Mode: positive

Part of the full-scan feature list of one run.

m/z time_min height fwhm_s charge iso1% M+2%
215.125 16.80 1.7e1 6 - - -
684.618 16.80 1.2e1 5 - - -
565.558 16.81 2.3e1 3 - - -
217.110 16.81 1.8e1 9 - - -
641.586 16.81 1.8e1 6 - - -
359.241 16.81 1.7e1 6 - - -
250.179 16.81 1.7e1 4 - - -
546.493 16.81 1.6e1 3 - - -
571.474 16.81 1.3e1 5 - - -
124.087 16.81 1.0e1 8 - - -
715.681 16.81 1.0e1 3 - - -
542.585 16.81 9.0e0 4 - - -
471.350 16.81 7.1e0 4 - - -
100.509 16.81 7.1e0 5 - - -
632.609 16.82 3.0e1 14 - - -
616.567 16.82 2.2e1 4 - - -
586.539 16.82 1.8e1 3 - - -
590.564 16.83 3.1e1 7 - - -
537.518 16.83 1.3e1 5 - - -
533.498 16.83 1.0e1 7 - - -
129.995 16.83 1.0e1 5 - - -
149.930 16.83 9.1e0 5 - - -
638.646 16.84 3.1e1 5 - - -
619.603 16.84 2.3e1 4 - - -
510.491 16.84 1.6e1 5 - - -
699.659 16.84 1.6e1 5 - - -
497.470 16.84 7.1e0 5 - - -
143.960 16.84 5.1e0 5 - - -
661.635 16.84 3.1e1 6 - - -
645.608 16.84 3.1e1 4 - - -
576.557 16.84 2.7e1 9 - - -
615.561 16.84 1.9e1 6 - - -
628.575 16.84 1.9e1 5 - - -
692.687 16.84 1.8e1 3 - - -
567.579 16.84 1.7e1 4 - - -
571.474 16.84 1.3e1 5 - - -
557.486 16.84 1.2e1 6 - - -
171.147 16.84 8.3e0 4 - - -
536.521 16.85 3.0e1 5 - - -
656.621 16.85 2.2e1 2 - - -
657.618 16.85 2.2e1 8 - - -
580.582 16.86 3.6e1 4 - - -
622.620 16.86 3.5e1 10 - - -
676.662 16.86 3.1e1 6 - - -
607.594 16.86 2.9e1 3 - - -
487.376 16.86 2.3e1 4 - - -
508.486 16.86 1.3e1 8 - - -
768.716 16.86 1.0e1 5 - - -
147.930 16.86 7.1e0 4 - - -
565.559 16.87 2.0e1 5 - - -
701.675 16.87 1.1e1 4 - - -
566.564 16.88 3.1e1 4 - - -
540.542 16.88 2.4e1 3 - - -
524.539 16.88 1.7e1 4 - - -
518.455 16.88 1.0e1 4 - - -
737.729 16.88 9.1e0 6 - - -
504.450 16.88 8.1e0 5 - - -
742.712 16.88 7.1e0 7 - - -
618.590 16.89 3.6e1 7 - - -
644.619 16.89 3.0e1 5 - - -
562.530 16.89 2.3e1 14 - - -
758.729 16.89 1.1e1 5 - - -
157.084 16.89 1.1e1 6 - - -
124.083 16.89 9.1e0 4 - - -
604.572 16.90 3.1e1 6 - - -
554.559 16.90 2.8e1 5 - - -
716.698 16.90 1.7e1 8 - - -
600.536 16.90 1.7e1 6 - - -
695.631 16.90 1.2e1 6 - - -
927.261 16.90 7.1e0 4 - - -
111.022 16.90 2.2e1 18 - - -
617.554 16.90 2.1e1 4 - - -
613.551 16.90 1.9e1 6 - - -
546.490 16.90 1.7e1 5 - - -
505.429 16.90 1.0e1 4 - - -
742.712 16.90 7.1e0 7 - - -
594.592 16.91 3.6e1 8 - - -
604.583 16.91 3.0e1 6 - - -
591.567 16.91 3.0e1 10 - - -
637.624 16.91 3.0e1 6 - - -
526.537 16.91 2.1e1 4 - - -
111.018 16.91 1.3e1 4 - - -
521.496 16.92 1.2e1 5 - - -
112.017 16.92 9.1e0 8 - - -
497.494 16.92 8.1e0 4 - - -
730.701 16.93 1.4e1 8 - - -
653.681 16.93 1.0e1 4 - - -
550.542 16.94 3.5e1 5 - - -
653.598 16.94 1.4e1 5 - - -
136.023 16.94 1.3e1 7 - - -
569.610 16.94 7.1e0 4 - - -
173.082 16.94 7.1e0 3 - - -
399.322 16.95 2.2e1 6 - - -
630.586 16.95 1.8e1 4 - - -
510.497 16.95 1.5e1 5 - - -
414.270 16.95 1.9e1 4 - - -
573.503 16.95 1.6e1 5 - - -
601.554 16.95 1.5e1 3 - - -
611.532 16.95 1.3e1 3 - - -
103.131 16.95 6.1e0 5 - - -
